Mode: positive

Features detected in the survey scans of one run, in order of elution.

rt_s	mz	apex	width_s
920	575.495	2.2e1	7
920	140.958	1.6e1	5
921	572.481	3.1e1	3
921	828.467	2.6e1	4
921	678.641	2.2e1	3
921	605.534	2.0e1	5
921	626.522	1.9e1	4
921	633.354	1.9e1	4
921	720.669	1.5e1	3
921	706.640	1.5e1	5
921	594.554	5.4e1	4
921	560.484	4.4e1	6
921	588.510	4.1e1	7
921	142.993	3.9e1	11
921	165.988	3.6e1	3
921	589.200	2.8e1	4
921	484.464	2.3e1	5
921	559.462	1.6e1	6
921	436.340	1.6e1	6
922	686.596	2.5e1	3
922	530.445	1.4e1	6
922	427.275	6.4e1	5
922	524.478	5.7e1	11
922	607.553	3.1e1	10
922	533.460	2.0e1	7
922	695.650	1.4e1	6
923	182.965	6.3e1	5
923	620.568	5.1e1	4
923	496.452	3.7e1	21
923	526.489	3.6e1	4
923	146.984	3.3e1	7
923	515.332	2.8e1	4
923	702.625	2.7e1	7
923	506.448	2.4e1	6
923	523.470	2.4e1	4
923	447.226	2.2e1	6
923	718.640	2.1e1	4
923	493.417	1.6e1	5
923	624.579	3.8e1	4
923	520.451	3.4e1	6
923	661.610	2.4e1	10
923	698.595	1.7e1	4
924	550.500	6.6e1	5
924	676.608	3.3e1	10
924	114.020	3.1e1	10
924	600.514	2.9e1	5
924	599.356	2.4e1	4
924	511.473	2.4e1	9
924	679.622	2.0e1	6
924	636.598	4.8e1	9
924	644.557	3.6e1	7
924	558.458	2.1e1	7
925	564.506	7.5e1	16
925	145.959	5.2e1	8
925	650.591	3.9e1	5
925	638.599	3.8e1	4
925	165.993	3.7e1	3
925	597.572	2.7e1	7
925	575.484	2.1e1	5
925	621.556	2.2e1	2
925	470.430	2.1e1	4
925	714.635	2.0e1	4
926	733.387	7.7e1	6
926	632.555	4.8e1	7
926	532.450	3.3e1	11
926	734.402	3.2e1	3
926	146.982	2.8e1	5
926	647.579	2.7e1	6
926	656.559	2.3e1	6
926	140.998	7.6e1	6
926	243.877	7.1e1	9
926	602.522	3.7e1	12
926	567.532	2.8e1	7
926	518.434	2.2e1	14
926	775.378	1.5e1	4
927	383.256	7.2e1	4
927	554.530	5.4e1	6
927	588.501	4.9e1	4
927	622.581	4.6e1	5
927	660.598	3.7e1	5
927	561.470	2.4e1	4
927	521.455	2.2e1	14
927	659.585	1.7e1	4
927	576.505	5.8e1	7
927	560.479	4.1e1	4
927	512.476	3.9e1	5
927	664.631	3.3e1	3
927	637.599	3.2e1	4
927	617.528	3.0e1	5
927	591.530	2.9e1	5
927	658.563	2.5e1	5
927	587.495	1.9e1	4
928	618.546	4.7e1	10
928	628.535	3.4e1	8
928	605.536	2.9e1	4
928	492.424	1.7e1	6
928	674.609	2.6e1	4
928	497.452	1.8e1	4
928	466.383	1.7e1	7
928	653.625	1.6e1	7
928	839.430	1.5e1	7
929	592.538	5.7e1	6
929	536.486	5.7e1	3
929	548.479	5.4e1	18
929	634.588	5.1e1	7
929	596.568	5.0e1	8
929	595.555	2.9e1	4
929	617.534	2.9e1	6
929	509.455	2.7e1	4
929	495.429	1.8e1	12
929	726.626	1.5e1	5
930	596.559	5.1e1	12
930	632.566	4.8e1	5
930	508.448	4.3e1	8
930	551.490	3.1e1	6
930	605.546	3.0e1	4
930	528.497	2.4e1	6
930	686.595	2.2e1	3
930	273.158	1.8e1	6
930	559.462	1.5e1	5
930	334.296	7.8e1	5
930	510.468	5.6e1	13
930	186.977	5.1e1	16
930	534.464	4.4e1	12
930	223.983	4.3e1	6
930	614.525	3.3e1	5
930	633.563	3.3e1	9
930	527.496	2.6e1	8
930	639.597	2.3e1	6
930	701.624	2.0e1	5
930	598.589	2.0e1	7
930	513.499	1.6e1	4
930	156.991	1.5e1	12
931	538.496	7.5e1	29
931	588.509	4.5e1	5
931	495.268	3.0e1	3
931	690.635	3.0e1	6
931	482.434	2.9e1	14
931	625.609	2.2e1	9
931	114.016	2.2e1	12
931	716.668	1.7e1	4
931	608.560	5.5e1	17
931	604.534	5.2e1	15
931	560.483	4.1e1	4
931	145.953	4.1e1	7
931	546.460	3.5e1	3
931	577.512	3.2e1	15
931	607.540	3.0e1	4
931	649.598	2.8e1	12
931	498.467	2.6e1	3
931	413.252	2.5e1	5
931	506.434	2.5e1	6
932	554.521	5.2e1	4
932	553.505	3.4e1	5
932	581.546	3.3e1	6
932	672.589	3.2e1	23
932	138.978	2.3e1	4
932	715.144	2.2e1	5
932	500.477	1.7e1	4
932	535.472	2.3e1	7
932	471.212	1.7e1	3
933	606.544	6.2e1	13
933	630.555	3.8e1	5
933	115.971	3.7e1	5
933	470.438	2.2e1	3
933	758.534	1.6e1	3
933	170.093	1.5e1	4
933	607.563	3.5e1	4
933	113.965	2.4e1	4
933	158.964	1.6e1	4
934	243.882	6.3e1	4
934	548.477	5.2e1	5
934	536.482	5.2e1	3
934	648.595	4.8e1	7
934	631.548	2.4e1	6
934	544.445	2.3e1	4
934	700.621	2.1e1	5
934	526.498	5.7e1	11
934	563.486	2.9e1	3
934	571.435	1.9e1	5
935	101.015	3.3e1	15
935	621.579	3.3e1	5
935	600.502	2.9e1	7
935	641.537	2.1e1	3
935	140.958	1.7e1	5
935	568.534	5.8e1	4
935	595.561	3.2e1	4
935	471.224	2.5e1	5
935	573.463	2.5e1	4
935	384.324	1.6e1	4
936	576.511	6.7e1	7
936	618.381	5.7e1	5
936	494.435	3.1e1	7
936	617.547	2.3e1	5
936	718.657	1.6e1	4
936	694.668	1.6e1	9
936	467.245	1.5e1	4
936	564.516	7.1e1	3
936	338.321	6.7e1	6
936	560.476	4.4e1	4
936	649.359	3.2e1	4
936	589.498	2.8e1	6
936	528.513	2.4e1	5
936	629.528	1.9e1	5
936	643.532	1.9e1	4
936	451.238	1.5e1	5
937	634.576	5.0e1	14
937	616.360	4.6e1	5
937	631.540	2.5e1	7
937	181.120	2.4e1	5
937	669.562	1.8e1	5
937	552.514	7.5e1	9
937	140.998	6.7e1	13
937	638.600	5.2e1	8
937	567.525	3.6e1	10
937	480.422	2.2e1	5
937	381.220	2.1e1	5
937	626.594	2.0e1	4
938	522.472	5.1e1	8
938	609.570	3.6e1	12
938	313.254	2.5e1	4
938	615.518	2.2e1	6
938	839.418	1.9e1	7
938	703.642	1.6e1	6
938	568.543	5.8e1	14
938	243.879	5.3e1	17
938	534.467	4.6e1	4
938	541.521	2.9e1	5
938	782.510	2.5e1	5
938	441.274	2.3e1	6
938	656.415	1.5e1	5
939	602.519	6.3e1	6
939	524.485	6.0e1	6
939	632.561	5.4e1	21
939	636.597	4.7e1	5
939	574.495	4.3e1	4
939	223.984	3.5e1	14
939	427.284	2.9e1	5
939	593.542	4.8e1	8
939	579.520	4.4e1	3
939	539.499	3.5e1	6
939	504.425	1.5e1	4
939	746.704	1.5e1	6
939	167.988	1.5e1	6
940	939.508	5.1e1	4
940	630.547	4.4e1	9
940	165.993	2.8e1	3
940	146.980	2.7e1	4
940	627.537	1.8e1	5
940	718.672	1.8e1	5
940	732.657	1.5e1	7
940	590.518	7.4e1	16
940	563.499	3.4e1	6
940	702.628	3.3e1	8
940	547.456	2.0e1	4
941	182.962	5.1e1	5
941	933.554	4.3e1	10
941	229.137	2.6e1	4
941	765.417	2.6e1	7
941	383.258	2.4e1	6
941	583.545	2.4e1	4
941	662.603	5.0e1	16
941	141.962	4.1e1	4
941	688.618	3.0e1	3
941	484.457	2.4e1	5
942	606.551	7.1e1	11
942	568.530	6.8e1	4
942	600.511	4.2e1	6
942	661.612	2.9e1	5
942	506.439	2.5e1	6
942	548.477	5.6e1	16
942	636.586	5.6e1	3
942	534.462	4.9e1	4
942	617.536	3.4e1	9
942	577.509	3.2e1	8
943	580.535	7.3e1	7
943	524.476	5.7e1	7
943	628.525	2.6e1	5
943	453.759	1.9e1	6
943	659.579	1.9e1	3
943	783.524	1.6e1	5
943	540.509	6.2e1	27
943	510.468	5.2e1	13
943	690.634	3.4e1	7
943	718.658	2.2e1	4
944	614.511	3.9e1	9
944	656.550	3.4e1	4
944	663.613	3.0e1	9
944	521.453	2.1e1	4
944	673.591	1.9e1	5
944	511.454	1.9e1	5
944	138.983	1.5e1	5
944	554.521	7.6e1	15
944	536.481	7.3e1	12
944	576.504	7.2e1	11
944	635.572	3.7e1	7
944	101.512	2.5e1	7
944	684.589	2.1e1	5
945	622.581	7.2e1	18
945	588.508	5.4e1	12
945	630.558	4.5e1	4
945	600.374	4.1e1	6
945	674.606	4.0e1	5
945	658.581	3.6e1	10
945	482.429	3.4e1	5
945	498.461	3.0e1	5
945	705.640	2.8e1	3
945	692.650	2.6e1	3
945	680.650	2.6e1	6
945	596.565	5.9e1	10
945	599.368	4.3e1	5
945	482.438	2.6e1	6
945	601.359	2.0e1	6
945	669.552	1.4e1	5
946	550.492	7.8e1	20
946	562.493	6.5e1	20
946	650.604	5.5e1	22
946	628.539	4.7e1	7
946	186.979	4.4e1	5
946	678.639	4.1e1	5
946	572.474	4.0e1	17
946	617.363	3.7e1	5
946	569.528	3.1e1	7
946	556.532	2.9e1	4
946	568.399	2.5e1	5
946	509.461	2.1e1	6
946	597.579	2.0e1	3
946	618.556	6.0e1	4
946	646.576	5.7e1	20
946	932.561	3.7e1	5
946	782.493	3.5e1	9
946	693.628	2.6e1	4
947	813.441	7.1e1	4
947	522.466	5.2e1	13
947	565.503	4.3e1	15
947	538.496	8.1e1	3
947	354.178	7.1e1	4
947	975.479	6.6e1	3
947	607.553	5.9e1	9
947	406.309	4.4e1	8
947	609.569	3.3e1	4
947	765.402	2.9e1	7
947	677.626	2.8e1	6
947	541.515	2.6e1	10
947	182.186	2.4e1	8
947	468.417	2.1e1	5
948	568.541	7.1e1	7
948	602.513	5.1e1	7
948	574.496	4.9e1	15
948	560.471	4.5e1	5
948	600.499	3.9e1	3
948	670.577	3.1e1	6
948	675.611	2.2e1	6
948	740.626	1.5e1	8
948	634.576	7.0e1	9
948	664.620	4.2e1	8
948	686.604	3.1e1	6
948	518.433	2.7e1	5
948	146.985	2.5e1	4
948	714.630	2.4e1	2
948	712.608	2.2e1	7
948	643.550	2.1e1	10
948	573.480	1.8e1	3
949	524.474	6.2e1	9
949	676.607	4.7e1	3
949	658.575	4.7e1	3
949	644.555	4.3e1	6
949	551.494	4.0e1	5
949	702.628	3.0e1	6
949	821.463	1.9e1	4
949	165.991	1.6e1	5
949	579.521	5.0e1	8
949	512.480	4.6e1	7
949	642.554	3.4e1	3
949	927.155	2.0e1	8
949	679.639	1.9e1	4
950	608.565	7.6e1	18
950	562.487	6.1e1	4
950	660.591	5.2e1	18
950	588.511	4.9e1	6
950	534.468	4.5e1	11
950	563.501	3.7e1	10
950	672.598	3.3e1	9
950	413.247	3.0e1	4
950	684.602	2.7e1	5
950	558.468	2.5e1	7
950	606.555	7.9e1	4
950	526.486	4.6e1	3
950	496.457	4.2e1	6
950	512.492	3.5e1	8
950	186.975	3.1e1	3
950	575.494	2.9e1	6
950	969.509	2.0e1	3
951	568.528	7.3e1	5
951	441.295	7.2e1	3
951	576.512	7.2e1	6
951	520.452	4.0e1	10
951	633.562	3.8e1	5
951	631.541	3.6e1	8
951	637.593	3.6e1	4
